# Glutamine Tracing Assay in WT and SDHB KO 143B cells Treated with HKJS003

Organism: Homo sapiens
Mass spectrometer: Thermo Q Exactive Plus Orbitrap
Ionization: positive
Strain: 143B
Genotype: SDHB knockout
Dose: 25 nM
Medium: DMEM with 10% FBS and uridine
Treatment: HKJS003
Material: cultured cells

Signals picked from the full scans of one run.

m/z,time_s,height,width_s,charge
171.153,299,4.4e4,11,-
113.035,299,2.9e4,6,-
72.081,300,3.3e5,160,-
112.051,300,2.2e5,6,-
421.138,300,7.0e4,24,-
163.112,300,3.1e4,12,-
198.124,300,2.6e4,14,-
226.024,302,1.3e5,22,-
316.137,302,9.4e4,29,-
702.538,302,4.2e4,14,-
229.155,303,1.9e5,16,-
113.048,303,1.8e5,6,-
183.088,303,5.6e4,14,-
405.200,303,5.2e4,20,-
209.154,303,3.8e4,17,-
124.041,303,3.5e4,13,-
174.112,303,3.4e4,22,-
306.300,303,3.0e4,10,-
222.149,303,2.9e4,17,-
129.103,305,3.5e5,19,-
289.041,305,4.1e4,7,-
283.175,305,3.7e4,32,-
195.138,305,3.6e4,20,-
169.097,305,3.0e4,20,-
189.073,306,1.2e5,13,-
101.116,306,3.9e4,74,-
196.133,306,2.9e4,12,-
236.165,306,2.4e4,10,-
172.147,306,2.2e4,6,-
75.058,307,3.8e5,140,-
250.043,307,9.9e4,12,-
105.045,307,8.6e4,25,-
105.070,307,3.8e4,25,-
222.112,307,3.4e4,10,-
206.040,307,3.2e4,12,-
201.124,307,2.8e4,10,-
232.170,307,2.6e4,17,-
118.082,309,7.6e4,19,-
125.038,309,5.4e4,20,-
174.149,309,4.8e4,40,-
191.130,309,3.8e4,14,-
168.066,309,3.5e4,13,-
512.416,309,2.8e4,23,-
152.082,309,2.3e4,12,-
128.954,310,3.8e5,14,-
170.081,310,3.7e5,6,-
144.982,310,3.5e5,236,-
200.176,310,2.2e5,13,1
232.154,310,9.1e4,16,-
120.102,310,7.3e4,16,-
300.202,310,6.3e4,39,-
237.196,310,6.1e4,16,-
130.154,310,5.9e4,19,-
663.453,310,5.5e4,14,-
297.243,310,5.0e4,25,-
388.254,310,4.3e4,26,-
393.298,310,3.7e4,13,-
168.946,310,2.9e4,7,-
127.073,310,2.6e4,16,-
166.975,310,2.5e4,6,-
144.928,312,1.6e5,12,-
146.154,312,3.4e4,16,-
161.096,312,3.1e4,12,-
146.027,312,2.9e4,10,-
400.888,312,2.8e4,16,-
515.413,312,2.8e4,10,-
250.080,313,1.7e5,16,-
139.040,313,9.9e4,14,-
140.037,313,7.2e4,17,-
229.095,313,5.1e4,13,-
455.189,313,4.7e4,10,-
74.099,313,4.2e4,13,-
456.186,313,3.8e4,9,-
212.033,313,3.7e4,10,-
166.123,313,2.1e4,14,-
251.077,315,8.1e4,14,-
266.054,315,4.9e4,13,-
159.028,315,4.1e4,13,-
88.079,315,2.2e4,7,-
161.022,315,2.0e4,9,-
72.081,316,3.5e5,16,-
210.114,316,2.6e5,17,-
138.055,316,3.2e4,9,-
140.068,316,3.1e4,20,-
97.040,316,3.0e4,12,-
343.131,316,2.6e4,22,-
262.165,318,3.2e5,20,1
216.058,318,1.2e5,10,-
192.090,318,8.3e4,17,-
253.056,318,3.9e4,11,-
473.305,318,2.7e4,9,-
148.097,319,2.2e5,14,-
102.055,319,5.5e4,24,-
758.569,319,4.7e4,19,-
129.066,319,4.3e4,29,-
759.222,319,4.2e4,13,-
105.111,319,4.1e4,22,-
685.204,319,4.0e4,36,-
502.411,319,3.8e4,7,-
83.086,319,3.5e4,39,-
